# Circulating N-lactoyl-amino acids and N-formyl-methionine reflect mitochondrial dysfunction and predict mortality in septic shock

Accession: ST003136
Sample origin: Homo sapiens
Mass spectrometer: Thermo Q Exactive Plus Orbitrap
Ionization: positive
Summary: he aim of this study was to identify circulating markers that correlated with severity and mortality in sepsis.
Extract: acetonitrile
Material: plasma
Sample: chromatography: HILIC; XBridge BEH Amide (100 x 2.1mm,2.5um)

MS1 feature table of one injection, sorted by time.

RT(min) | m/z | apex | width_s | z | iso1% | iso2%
4.61 | 491.114 | 1.7e5 | 6 | - | - | -
4.61 | 352.053 | 1.7e5 | 7 | - | - | -
4.61 | 368.048 | 1.5e5 | 9 | - | - | -
4.61 | 183.033 | 1.3e5 | 7 | - | - | -
4.61 | 140.016 | 1.2e5 | 5 | - | - | -
4.61 | 219.075 | 1.2e5 | 7 | - | - | -
4.61 | 156.011 | 1.2e5 | 11 | - | - | -
4.61 | 205.086 | 7.1e4 | 19 | - | - | -
4.61 | 97.011 | 7.1e4 | 7 | - | - | -
4.63 | 598.211 | 1.3e6 | 6 | 1 | 26 | -
4.63 | 961.257 | 4.9e5 | 5 | - | - | -
4.65 | 260.149 | 8.2e5 | 6 | - | - | -
4.65 | 236.162 | 6.4e5 | 5 | - | - | -
4.65 | 298.122 | 5.9e5 | 7 | - | - | -
4.65 | 523.219 | 4.5e5 | 7 | - | - | -
4.65 | 335.218 | 4.3e5 | 6 | - | - | -
4.65 | 338.237 | 4.2e5 | 6 | - | - | -
4.65 | 886.266 | 4.1e5 | 6 | 1 | 35 | -
4.65 | 273.121 | 3.4e5 | 5 | - | - | -
4.65 | 184.528 | 2.2e5 | 8 | - | - | -
4.65 | 694.690 | 2.1e5 | 7 | 2 | 72 | -
4.65 | 319.198 | 2.0e5 | 7 | - | - | -
4.65 | 96.038 | 1.8e5 | 7 | - | - | -
4.65 | 384.410 | 1.5e5 | 6 | - | - | -
4.65 | 594.799 | 1.2e5 | 5 | - | - | -
4.65 | 173.074 | 1.1e5 | 12 | - | - | -
4.65 | 104.073 | 1.1e5 | 8 | - | - | -
4.65 | 100.022 | 8.2e4 | 5 | - | - | -
4.67 | 767.310 | 1.4e6 | 6 | 1 | 45 | -
4.67 | 422.114 | 7.9e5 | 9 | - | - | -
4.67 | 156.042 | 7.9e5 | 7 | - | - | -
4.67 | 561.390 | 4.3e5 | 6 | - | - | -
4.67 | 328.139 | 4.3e5 | 7 | - | - | -
4.67 | 254.132 | 4.0e5 | 6 | - | - | -
4.67 | 317.207 | 3.1e5 | 5 | - | - | -
4.67 | 789.292 | 2.9e5 | 6 | - | - | -
4.67 | 141.102 | 2.8e5 | 7 | - | - | -
4.67 | 334.159 | 2.3e5 | 7 | - | - | -
4.67 | 562.322 | 2.1e5 | 5 | - | - | -
4.67 | 705.680 | 1.6e5 | 7 | 2 | 116 | -
